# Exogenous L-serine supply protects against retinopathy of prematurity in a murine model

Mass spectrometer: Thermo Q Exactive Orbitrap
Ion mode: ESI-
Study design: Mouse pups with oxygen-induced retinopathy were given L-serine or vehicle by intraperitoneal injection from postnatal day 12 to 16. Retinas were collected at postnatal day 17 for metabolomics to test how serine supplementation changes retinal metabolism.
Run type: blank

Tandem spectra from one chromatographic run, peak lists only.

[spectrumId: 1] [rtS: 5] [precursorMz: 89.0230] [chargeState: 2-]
"M/Z","height %"
"56.7706","4.5"
"59.0126","3.7"
"62.2436","4.6"
"68.4072","3.5"
"78.3852","4.3"
"78.7865","3.3"
"84.7180","6.7"
"84.7231","5.2"
"89.0231","100.0"
"100.6811","5.2"

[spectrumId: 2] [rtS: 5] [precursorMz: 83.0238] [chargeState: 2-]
"M/Z","height %"
"53.2940","3.1"
"57.1676","2.9"
"77.2700","4.1"
"83.0238","100.0"
"84.5546","3.2"
"84.7211","5.7"
"84.7262","5.1"
"88.4947","5.3"

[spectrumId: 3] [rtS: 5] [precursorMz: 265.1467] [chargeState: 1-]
"M/Z","height %"
"50.9045","12.7"
"134.0489","16.9"
"213.0081","72.7"
"265.1470","100.0"

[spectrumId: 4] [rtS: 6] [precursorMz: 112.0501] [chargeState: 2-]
"M/Z","height %"
"61.7154","2.8"
"62.2447","2.8"
"62.3183","2.9"
"63.0005","2.6"
"67.6373","3.2"
"78.3840","2.8"
"78.3890","2.6"
"84.7195","3.8"
"84.7246","2.7"
"112.0503","100.0"

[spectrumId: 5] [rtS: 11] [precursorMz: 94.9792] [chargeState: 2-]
"M/Z","height %"
"76.9688","82.8"
"94.9793","100.0"

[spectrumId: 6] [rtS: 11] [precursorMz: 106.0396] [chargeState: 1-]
"M/Z","height %"
"60.0306","4.2"
"64.0181","21.4"
"65.0134","18.7"
"69.0343","5.7"
"69.9193","7.5"
"78.0221","5.8"
"103.8971","5.3"
"106.0397","100.0"

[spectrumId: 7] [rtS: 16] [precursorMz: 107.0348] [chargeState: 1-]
"M/Z","height %"
"62.9302","2.8"
"64.0054","6.9"
"65.0132","100.0"
"66.0083","11.2"
"69.8916","2.9"
"69.8959","2.9"
"69.9192","3.5"
"107.0351","61.6"

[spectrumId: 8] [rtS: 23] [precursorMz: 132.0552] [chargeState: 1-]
"M/Z","height %"
"65.0133","22.8"
"67.0290","75.5"
"69.8932","15.1"
"69.9186","20.2"
"81.0443","21.4"
"91.0289","92.5"
"105.0444","20.7"
"116.8649","14.8"
"132.0551","100.0"

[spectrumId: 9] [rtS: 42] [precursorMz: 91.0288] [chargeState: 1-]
"M/Z","height %"
"50.0023","49.2"
"58.9350","9.2"
"64.0721","7.8"
"64.9678","12.6"
"69.9206","11.1"
"69.9452","9.2"
"91.0288","100.0"

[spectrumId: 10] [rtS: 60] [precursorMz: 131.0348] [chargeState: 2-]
"M/Z","height %"
"63.8322","11.6"
"65.0131","32.3"
"69.9177","12.3"
"78.3865","13.6"
"84.7239","17.0"
"89.0132","51.5"
"90.0085","14.8"
"100.6814","11.8"
"115.5802","11.9"
"131.0349","100.0"

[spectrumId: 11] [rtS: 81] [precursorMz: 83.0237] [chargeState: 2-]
"M/Z","height %"
"60.4689","4.2"
"61.1180","4.7"
"62.2442","7.6"
"62.5908","5.2"
"64.8248","4.8"
"69.9182","6.3"
"78.3858","7.8"
"83.0238","100.0"
"84.7214","6.6"
"88.4902","8.3"

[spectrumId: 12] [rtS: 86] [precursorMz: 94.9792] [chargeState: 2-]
"M/Z","height %"
"62.1835","1.7"
"62.2438","2.1"
"76.9687","84.1"
"78.3853","1.9"
"84.7220","2.1"
"94.9793","100.0"

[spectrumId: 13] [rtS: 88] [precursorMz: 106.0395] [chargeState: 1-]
"M/Z","height %"
"64.0180","20.6"
"65.0132","25.4"
"69.9165","1.8"
"106.0396","100.0"

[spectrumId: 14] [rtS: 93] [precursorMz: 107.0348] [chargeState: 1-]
"M/Z","height %"
"64.0055","2.9"
"65.0132","100.0"
"66.0084","10.9"
"107.0351","66.4"

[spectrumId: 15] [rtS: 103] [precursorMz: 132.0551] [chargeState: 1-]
"M/Z","height %"
"60.9881","17.1"
"64.0180","20.2"
"64.9681","16.3"
"67.0289","57.0"
"68.0980","18.0"
"69.9212","31.9"
"81.0450","22.5"
"91.0289","73.3"
"105.0444","28.6"
"132.0553","100.0"

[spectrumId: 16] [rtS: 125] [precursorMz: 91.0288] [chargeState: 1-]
"M/Z","height %"
"50.0024","32.3"
"63.5516","10.1"
"63.8319","11.7"
"64.1149","9.9"
"74.9894","10.9"
"78.3842","13.5"
"84.7197","9.5"
"88.4871","10.7"
"88.4922","12.8"
"91.0287","100.0"

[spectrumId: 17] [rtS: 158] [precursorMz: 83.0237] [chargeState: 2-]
"M/Z","height %"
"61.5146","6.1"
"62.2452","5.4"
"62.3184","7.1"
"62.8623","5.0"
"63.5513","4.9"
"69.9189","7.2"
"78.3876","8.9"
"80.0725","4.8"
"83.0238","100.0"
"84.7221","6.2"

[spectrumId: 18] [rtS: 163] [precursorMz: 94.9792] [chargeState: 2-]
"M/Z","height %"
"76.9687","84.5"
"78.3846","2.3"
"84.7244","1.8"
"94.9792","100.0"

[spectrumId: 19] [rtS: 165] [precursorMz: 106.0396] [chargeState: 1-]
"M/Z","height %"
"64.0180","18.8"
"65.0132","21.9"
"69.8936","1.1"
"69.9214","1.6"
"106.0397","100.0"

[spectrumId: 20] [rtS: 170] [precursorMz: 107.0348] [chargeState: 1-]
"M/Z","height %"
"65.0132","100.0"
"66.0085","10.1"
"107.0350","68.9"

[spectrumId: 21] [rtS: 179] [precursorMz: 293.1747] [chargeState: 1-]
"M/Z","height %"
"71.0125","8.1"
"148.0515","9.9"
"177.0907","4.8"
"193.1590","3.8"
"205.1224","16.8"
"220.1462","29.1"
"221.1538","79.9"
"236.1046","100.0"
"249.1852","3.6"
"293.1756","29.0"

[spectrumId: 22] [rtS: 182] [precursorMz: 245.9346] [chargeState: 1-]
"M/Z","height %"
"57.9744","6.8"
"134.0056","15.9"
"165.9777","100.0"

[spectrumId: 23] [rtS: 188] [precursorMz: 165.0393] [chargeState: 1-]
"M/Z","height %"
"74.9895","15.0"
"82.0394","4.6"
"91.0208","3.8"
"93.0000","19.8"
"149.0083","100.0"
"165.0396","36.0"

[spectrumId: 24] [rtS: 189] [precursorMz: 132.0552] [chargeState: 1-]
"M/Z","height %"
"52.0339","26.4"
"65.0130","35.1"
"67.0288","73.0"
"88.8872","32.4"
"91.0286","100.0"
"105.0440","66.9"
"132.0553","75.3"

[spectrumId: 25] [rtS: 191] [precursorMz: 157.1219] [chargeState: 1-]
"M/Z","height %"
"54.0149","1.7"
"59.0708","1.8"
"65.0132","6.4"
"69.9180","2.5"
"101.0881","2.0"
"112.9671","1.8"
"115.0290","2.8"
"122.9128","1.8"
"130.0396","5.4"
"157.1221","100.0"

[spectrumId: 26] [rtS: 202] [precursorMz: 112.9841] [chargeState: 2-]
"M/Z","height %"
"60.8579","3.6"
"61.3825","3.1"
"62.7248","3.3"
"63.5525","3.2"
"68.9945","100.0"
"69.9207","3.2"
"78.3878","4.3"
"84.7215","3.9"
"88.4918","3.1"
"100.6821","3.7"

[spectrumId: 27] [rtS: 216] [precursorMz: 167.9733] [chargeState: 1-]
"M/Z","height %"
"57.9744","8.0"
"59.9702","7.6"
"69.9175","1.5"
"134.0056","10.5"
"134.0409","1.6"
"136.0015","9.6"
"167.9734","100.0"

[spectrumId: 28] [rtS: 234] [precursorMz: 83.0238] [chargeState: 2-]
"M/Z","height %"
"50.7174","4.1"
"61.9146","4.1"
"62.2452","4.9"
"62.3185","5.2"
"69.9177","4.3"
"78.3558","5.2"
"78.3878","6.7"
"83.0238","100.0"
"84.7230","6.1"
"88.4905","5.5"

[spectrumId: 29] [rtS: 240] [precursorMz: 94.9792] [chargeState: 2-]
"M/Z","height %"
"61.6481","2.6"
"69.9220","1.8"
"76.9687","88.4"
"94.9793","100.0"

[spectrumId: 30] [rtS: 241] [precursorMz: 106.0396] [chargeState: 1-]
"M/Z","height %"
"56.0377","1.4"
"64.0180","22.7"
"65.0132","27.7"
"69.9182","1.9"
"106.0397","100.0"

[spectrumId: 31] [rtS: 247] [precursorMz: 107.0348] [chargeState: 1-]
"M/Z","height %"
"64.0053","3.7"
"65.0132","100.0"
"66.0085","10.9"
"107.0351","63.8"

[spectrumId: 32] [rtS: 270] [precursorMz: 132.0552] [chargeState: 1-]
"M/Z","height %"
"57.0268","14.2"
"60.9888","20.2"
"67.0290","61.0"
"80.9426","17.7"
"81.0444","19.1"
"91.0288","69.6"
"105.0442","28.1"
"109.1256","16.7"
"132.0553","100.0"

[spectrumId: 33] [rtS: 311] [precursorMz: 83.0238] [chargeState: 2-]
"M/Z","height %"
"53.9945","5.9"
"59.9557","6.7"
"61.5163","8.4"
"61.9141","6.6"
"62.5889","6.8"
"69.8914","6.8"
"78.3841","11.8"
"83.0238","100.0"
"84.7228","11.0"
"88.4896","9.1"

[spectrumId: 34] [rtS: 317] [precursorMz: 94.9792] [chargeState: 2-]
"M/Z","height %"
"61.2496","1.8"
"62.2450","2.4"
"69.9185","1.8"
"76.9688","85.4"
"78.3857","2.1"
"94.9793","100.0"

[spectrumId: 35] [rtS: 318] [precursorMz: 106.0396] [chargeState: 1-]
"M/Z","height %"
"55.0461","1.3"
"64.0180","20.1"
"65.0132","24.4"
"69.9165","1.7"
"87.0730","1.3"
"89.9329","1.3"
"106.0398","100.0"

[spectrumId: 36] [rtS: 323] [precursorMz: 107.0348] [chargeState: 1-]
"M/Z","height %"
"64.0054","3.6"
"65.0132","100.0"
"66.0084","10.6"
"107.0351","67.9"

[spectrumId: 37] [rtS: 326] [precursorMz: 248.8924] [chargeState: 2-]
"M/Z","height %"
"61.9871","100.0"
"78.3855","2.6"
"94.9185","2.4"
"140.9112","3.7"
"186.9046","23.3"
"213.3793","6.9"
"248.8931","2.3"

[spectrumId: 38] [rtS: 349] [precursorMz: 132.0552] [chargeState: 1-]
"M/Z","height %"
"65.0130","16.9"
"67.0288","73.7"
"69.8931","16.0"
"69.9183","18.9"
"81.0446","26.1"
"84.0308","18.0"
"91.0290","78.3"
"105.0441","22.1"
"132.0552","100.0"

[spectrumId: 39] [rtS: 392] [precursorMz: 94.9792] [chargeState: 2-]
"M/Z","height %"
"69.9163","1.8"
"69.9203","1.7"
"76.9687","86.0"
"78.3545","1.8"
"79.9561","3.2"
"94.9793","100.0"

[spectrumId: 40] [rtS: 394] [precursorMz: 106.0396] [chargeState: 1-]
"M/Z","height %"
"60.9869","2.1"
"60.9981","1.8"
"64.0180","23.1"
"65.0132","23.6"
"69.9197","3.1"
"106.0397","100.0"

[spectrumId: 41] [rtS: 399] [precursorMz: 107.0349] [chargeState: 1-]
"M/Z","height %"
"64.0054","2.9"
"65.0132","100.0"
"66.0084","8.7"
"69.9163","3.2"
"107.0350","81.2"

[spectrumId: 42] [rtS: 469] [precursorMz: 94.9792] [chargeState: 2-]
"M/Z","height %"
"62.5890","1.9"
"62.8636","1.9"
"76.9687","90.2"
"84.7166","2.0"
"94.9793","100.0"

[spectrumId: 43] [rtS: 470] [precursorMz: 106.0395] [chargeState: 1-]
"M/Z","height %"
"64.0178","15.4"
"65.0133","19.6"
"69.9191","7.7"
"106.0396","100.0"

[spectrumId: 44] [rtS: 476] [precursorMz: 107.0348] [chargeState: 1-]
"M/Z","height %"
"61.9141","4.3"
"65.0132","100.0"
"66.0084","8.4"
"69.9461","3.1"
"75.9808","3.5"
"77.0843","4.0"
"89.1172","4.0"
"107.0350","70.1"

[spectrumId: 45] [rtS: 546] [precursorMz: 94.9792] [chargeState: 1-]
"M/Z","height %"
"69.9165","1.7"
"76.9687","83.8"
"94.9793","100.0"

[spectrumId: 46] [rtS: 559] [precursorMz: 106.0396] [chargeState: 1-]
"M/Z","height %"
"60.0831","10.4"
"64.0180","21.5"
"65.0133","26.3"
"106.0398","100.0"

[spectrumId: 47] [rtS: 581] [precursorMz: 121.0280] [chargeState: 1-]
"M/Z","height %"
"60.9880","39.6"
"67.0300","30.5"
"69.9185","40.5"
"121.0280","100.0"

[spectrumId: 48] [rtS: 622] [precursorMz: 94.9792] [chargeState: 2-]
"M/Z","height %"
"69.9198","2.1"
"76.9687","88.3"
"78.3870","2.1"
"94.9793","100.0"

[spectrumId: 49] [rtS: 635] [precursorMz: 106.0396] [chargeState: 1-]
"M/Z","height %"
"64.0182","29.8"
"65.0133","30.5"
"69.9190","26.7"
"106.0400","100.0"

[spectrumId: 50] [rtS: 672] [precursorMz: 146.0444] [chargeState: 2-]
"M/Z","height %"
"62.2387","11.0"
"62.3183","10.5"
"62.5898","17.7"
"69.9188","10.7"
"84.7123","11.4"
"88.4893","12.9"
"102.0547","100.0"
"128.0336","43.1"
"146.0449","20.1"
"157.3159","12.9"

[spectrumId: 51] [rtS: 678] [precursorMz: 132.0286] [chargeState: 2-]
"M/Z","height %"
"61.2505","13.9"
"61.6481","10.1"
"62.2405","10.7"
"69.9191","12.0"
"71.0125","11.7"
"84.7150","11.1"
"88.0391","100.0"
"88.4914","10.7"
"115.0023","22.9"
"132.0289","20.9"

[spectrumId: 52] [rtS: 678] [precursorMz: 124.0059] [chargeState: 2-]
"M/Z","height %"
"60.8565","4.4"
"61.6483","4.9"
"62.2414","4.6"
"62.4554","3.5"
"78.3857","5.6"
"79.9560","100.0"
"84.7194","4.0"
"87.7485","3.4"
"124.0059","61.0"
"134.0480","4.9"

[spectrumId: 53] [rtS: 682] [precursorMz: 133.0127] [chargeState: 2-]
"M/Z","height %"
"61.6476","14.3"
"62.2388","20.1"
"69.9160","18.2"
"71.0126","67.5"
"72.9918","19.1"
"78.3864","16.9"
"84.7157","18.8"
"89.0230","15.4"
"115.0024","100.0"
"133.0132","19.7"

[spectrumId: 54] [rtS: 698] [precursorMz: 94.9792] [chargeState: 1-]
"M/Z","height %"
"69.9176","2.3"
"76.9687","92.9"
"94.9793","100.0"

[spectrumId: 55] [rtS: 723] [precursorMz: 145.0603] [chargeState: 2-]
"M/Z","height %"
"61.2496","50.8"
"62.2360","47.6"
"69.9182","58.0"
"74.0237","55.2"
"78.3866","62.7"
"84.7092","56.9"
"84.7143","47.1"
"109.0391","72.8"
"127.0499","100.0"
"145.0602","70.0"

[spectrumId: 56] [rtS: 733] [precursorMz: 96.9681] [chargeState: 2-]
"M/Z","height %"
"78.9577","100.0"
"79.9561","8.1"
"96.9682","7.3"

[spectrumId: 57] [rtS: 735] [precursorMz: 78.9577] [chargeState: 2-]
"M/Z","height %"
"62.1167","0.9"
"62.2394","1.2"
"62.3185","1.0"
"62.8613","0.9"
"62.9629","1.1"
"69.9178","1.6"
"78.9577","100.0"
"84.7151","1.1"
"88.4918","0.9"
"96.9762","1.1"

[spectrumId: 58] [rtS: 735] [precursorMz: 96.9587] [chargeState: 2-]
"M/Z","height %"
"78.9577","100.0"
"79.9561","10.1"
"96.9587","62.4"

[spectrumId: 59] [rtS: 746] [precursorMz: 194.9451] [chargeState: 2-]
"M/Z","height %"
"62.2381","5.7"
"69.9179","5.7"
"78.3849","6.6"
"78.9578","73.3"
"96.9682","100.0"
"114.9348","14.0"
"134.0478","5.3"
"176.9348","7.7"
"177.9021","7.6"
"214.9756","7.7"

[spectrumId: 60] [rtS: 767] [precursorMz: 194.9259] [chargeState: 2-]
"M/Z","height %"
"79.9562","2.3"
"96.9587","100.0"
"114.9350","3.3"
